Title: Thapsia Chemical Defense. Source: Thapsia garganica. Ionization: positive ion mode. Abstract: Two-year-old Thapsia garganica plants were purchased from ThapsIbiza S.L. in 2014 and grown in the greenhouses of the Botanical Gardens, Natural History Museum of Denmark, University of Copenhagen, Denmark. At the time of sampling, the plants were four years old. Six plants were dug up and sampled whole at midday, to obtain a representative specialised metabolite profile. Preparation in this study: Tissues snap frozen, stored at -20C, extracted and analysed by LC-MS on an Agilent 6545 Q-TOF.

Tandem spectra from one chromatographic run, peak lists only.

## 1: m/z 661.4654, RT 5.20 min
661.466 999
535.269 120
407.240 106
643.251 99
351.213 71
611.224 62
55.053 36
602.248 34
584.236 32
585.234 31
497.197 30
573.210 27
495.244 24
97.101 24
594.224 21
470.239 21
567.233 20
599.252 19
593.217 19
503.246 19
577.202 19
629.229 18
69.068 18
515.196 18
511.209 18
349.196 18
129.053 17
603.253 17
492.244 17
509.229 17
535.206 16
625.238 16
556.209 16
428.199 16
452.194 15
527.195 15

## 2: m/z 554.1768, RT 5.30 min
355.070 999
371.101 391
223.064 391
281.051 219
73.046 117
266.998 105
297.081 78
356.070 66
207.032 54
341.019 39
429.086 37
355.162 35
372.101 19
445.118 12
371.196 11
282.055 11
223.137 10
147.065 10

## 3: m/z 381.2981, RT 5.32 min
103.594 999

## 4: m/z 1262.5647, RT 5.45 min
640.286 999
639.283 902
623.288 462
624.291 424
639.415 47
641.289 28
624.387 20
622.276 16
625.296 12
623.408 11

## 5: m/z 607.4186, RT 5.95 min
547.271 999
548.274 82
579.296 43
461.235 32
460.226 32
575.265 32

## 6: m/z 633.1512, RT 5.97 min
633.152 999
268.994 71
208.031 41
270.995 37
269.994 35
225.061 31
74.045 28
226.063 27
252.090 26
223.062 25
191.141 23
149.043 22
479.240 19
180.963 18
283.043 17
575.620 16
73.046 16
343.015 15
284.047 14
163.113 13
552.193 12
60.044 12
397.155 11
150.062 11
631.268 11
211.033 10
358.367 9
152.048 8
630.093 8
267.000 7
73.935 7
361.074 7
358.067 7
359.276 6
631.160 6
552.224 6

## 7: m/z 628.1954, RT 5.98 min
73.047 999
267.000 739
281.052 584
207.032 433
223.064 363
355.071 312
341.019 234
147.065 133
324.989 39
149.044 36
356.072 33
73.089 33
267.060 27
282.052 26
265.019 24
342.019 22
45.014 21
208.033 20
339.038 20
250.967 18
74.046 17
268.977 17
281.116 17
267.999 14
221.084 13
207.104 12
191.002 12
223.137 11
355.165 10
355.136 10

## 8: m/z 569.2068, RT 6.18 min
569.210 999
55.054 312
283.046 255
217.118 169
198.011 168
81.068 149
186.223 104
496.216 95
458.418 74
565.803 55
255.089 39
88.073 37
565.540 34
235.803 32
268.195 22
283.129 16

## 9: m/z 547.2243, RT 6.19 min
307.158 999
223.064 785
355.071 425
281.052 343
193.017 324
309.083 210
207.032 197
253.021 178
73.046 121
266.997 109
308.161 84
356.068 82
248.992 61
297.080 60
235.067 56
233.138 50
365.145 49
383.099 46
209.012 44
121.014 43
101.078 38
381.180 37
149.044 36
268.039 34
183.061 30
267.033 30
309.814 27
223.207 25
223.124 25
251.094 23
307.246 21
307.921 21
368.958 21
323.092 20
224.074 20
308.023 19

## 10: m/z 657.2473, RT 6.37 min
579.216 999
607.211 899
639.238 233
580.220 192
519.194 158
520.200 103
493.181 97
608.214 89
563.219 88
492.201 88
523.191 85
640.238 83
520.169 82
551.222 72
561.252 70
492.173 67
569.237 61
533.171 49
625.220 49
572.235 48
506.187 48
593.279 47
571.228 42
371.217 41
547.192 40
503.242 37
555.212 36
537.206 36
93.068 35
580.772 35
497.169 34
521.202 31
238.145 31
582.229 31
513.231 30
446.245 28

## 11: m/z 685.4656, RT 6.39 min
685.467 999
349.199 606
405.225 267
337.274 27
350.198 21
277.181 20
349.292 16
55.054 13
83.085 11
137.060 11
79.053 9
80.057 9
406.228 8
506.231 7

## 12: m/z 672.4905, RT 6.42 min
672.490 999
336.223 627
57.031 474
95.085 246
276.109 246
532.318 186
337.270 154
588.399 150
572.402 138
532.364 123
305.263 119
336.793 90
58.968 88
651.021 73
392.410 48
463.380 47
556.532 33
95.106 33
187.991 30
336.045 30
337.307 21
336.823 11

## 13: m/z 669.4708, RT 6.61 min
669.468 999
333.205 694
73.048 118
299.182 114
186.221 107
189.164 91
402.987 74
320.824 72
275.242 62
389.233 41
334.103 29
389.444 27
531.662 25
119.086 22
390.317 19

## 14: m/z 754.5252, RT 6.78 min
60.044 999
102.092 420
275.731 139
101.095 86
275.225 66
102.111 65
81.008 40
60.082 30
429.378 11

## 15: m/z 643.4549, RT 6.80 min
74.050 999
324.983 766
356.107 752
281.048 730
625.433 659
267.999 581
643.452 498
626.440 439
99.115 365
313.694 308
561.467 239
199.203 193
350.009 179
627.950 116
249.905 85
345.177 81
281.120 49
313.731 40
325.082 27
359.656 27

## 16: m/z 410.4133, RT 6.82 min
187.224 999
186.222 791
59.068 33
186.923 30
186.880 18
185.795 15

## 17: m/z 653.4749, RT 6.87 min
653.480 999
95.085 549
317.225 539
323.303 316
247.128 277
337.271 181
401.208 178
508.245 150
567.296 103
589.244 81
123.850 65
507.833 57
635.525 51
551.687 49
373.290 49
317.293 48
95.126 47
374.247 42
401.230 37
565.292 33

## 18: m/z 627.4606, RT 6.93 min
627.461 999
317.207 373
315.193 273
186.223 163
57.070 162
371.221 159
308.873 122
105.067 96
445.999 60
371.783 31
318.086 16
371.963 13
317.291 9

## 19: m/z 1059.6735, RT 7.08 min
1059.672 999
781.442 173
337.264 87
378.294 42
244.781 41
668.566 34
782.451 31
491.411 29
1052.589 12
961.603 9

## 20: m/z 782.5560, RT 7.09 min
102.091 999
782.557 844
60.044 290
613.421 51
537.278 34
102.140 24
60.084 11

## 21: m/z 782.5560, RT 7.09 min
102.091 999
60.044 817
101.069 141
103.094 119
111.080 81
204.086 39
102.140 35
60.084 34
413.278 32
323.060 19
119.085 11
101.097 10

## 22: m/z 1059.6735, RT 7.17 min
1059.675 999
985.560 148
1057.763 66
844.112 53
1054.071 38
985.624 20
440.210 18
776.838 17
776.867 11
1053.417 9

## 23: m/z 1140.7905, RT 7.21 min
1140.792 999
102.091 904
60.044 691
1098.867 47
102.119 45
431.271 44
401.872 28
1135.081 22
60.092 20
60.084 19
657.616 19
1133.568 16
1137.686 15
1085.184 10
135.064 9

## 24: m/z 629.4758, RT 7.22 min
629.481 999
57.032 567
134.981 430
317.209 398
373.242 371
313.274 291
351.175 199
138.138 192
90.040 150
605.509 147
317.852 80
239.232 51
373.452 48
135.018 39
57.072 37
510.193 36
313.354 29
317.316 25
317.268 15
313.385 14
351.278 12

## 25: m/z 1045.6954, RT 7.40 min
1045.695 999
751.475 134
795.503 51
107.083 33
88.075 32
261.229 23
767.466 21
326.886 17
581.516 17
1039.555 16
637.262 16
796.504 15
751.897 15
746.636 14
1042.657 11
495.918 8
721.498 8
1040.728 8
307.227 8
88.105 7
1042.871 7
724.461 6

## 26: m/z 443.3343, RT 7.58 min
443.338 999
261.129 416
261.202 17

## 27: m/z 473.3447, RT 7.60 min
473.339 999
221.033 276
413.089 125
221.061 36

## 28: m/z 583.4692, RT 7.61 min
305.171 999
121.101 188
306.278 64
305.261 53
305.377 46

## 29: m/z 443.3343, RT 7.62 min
443.328 999
44.838 168
236.237 81

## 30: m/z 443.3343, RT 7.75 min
443.338 999
261.129 648
383.777 639
383.802 357
261.252 103
259.853 71
383.844 57
160.835 54

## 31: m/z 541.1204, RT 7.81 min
45.033 999
541.125 184
527.821 119
160.045 100
329.652 74
45.057 46
527.883 12

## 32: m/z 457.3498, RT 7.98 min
457.350 999
60.044 13

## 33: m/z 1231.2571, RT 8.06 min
1231.257 999
60.044 201
102.091 119
1223.543 26
622.266 21
631.628 20
842.504 14
1218.323 12
979.591 11
60.085 10
563.262 8
1043.684 8
1177.330 7
102.136 7

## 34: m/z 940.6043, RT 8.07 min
940.605 999
73.028 62
756.453 40
61.066 31
666.438 23
934.471 19
755.449 15
938.542 14
661.652 10
388.913 9
935.528 9
522.309 7
909.508 6
403.147 6
328.061 5
872.542 5

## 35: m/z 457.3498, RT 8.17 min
457.353 999
98.033 200
261.129 191
208.139 57
191.973 48
315.288 30

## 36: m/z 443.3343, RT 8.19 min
443.337 999
261.135 354
141.124 73
261.190 20

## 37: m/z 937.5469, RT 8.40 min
659.249 999
551.204 383
627.219 279
659.362 96
660.245 67
582.222 65
609.208 63
660.457 50
552.214 46
519.289 36
659.820 35
681.343 32
595.193 31
660.282 27
661.593 26
930.631 25
660.497 23
555.199 20
681.998 17
628.223 17
659.680 17
661.847 16
491.188 16
932.888 16
661.164 15
551.278 14
627.371 13
660.417 13
682.110 13
896.156 12
552.653 12
786.754 11
907.199 11

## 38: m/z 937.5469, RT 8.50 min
659.247 999
551.202 414
627.221 322
937.547 230
660.246 47
596.202 40
695.839 38
659.167 35
637.713 33
595.192 32
659.357 32
627.791 26
548.558 25
905.503 19
341.162 18
567.463 17
658.913 15
661.146 14
551.588 13
660.179 13
551.119 13
551.735 13
919.509 13
523.217 12
660.417 11
627.311 11
659.707 11
659.852 11
661.216 10

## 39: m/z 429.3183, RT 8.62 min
429.314 999
159.115 180
304.048 81
427.657 63

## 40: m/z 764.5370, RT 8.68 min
102.091 999
764.539 426
60.044 330
101.071 83
60.083 15
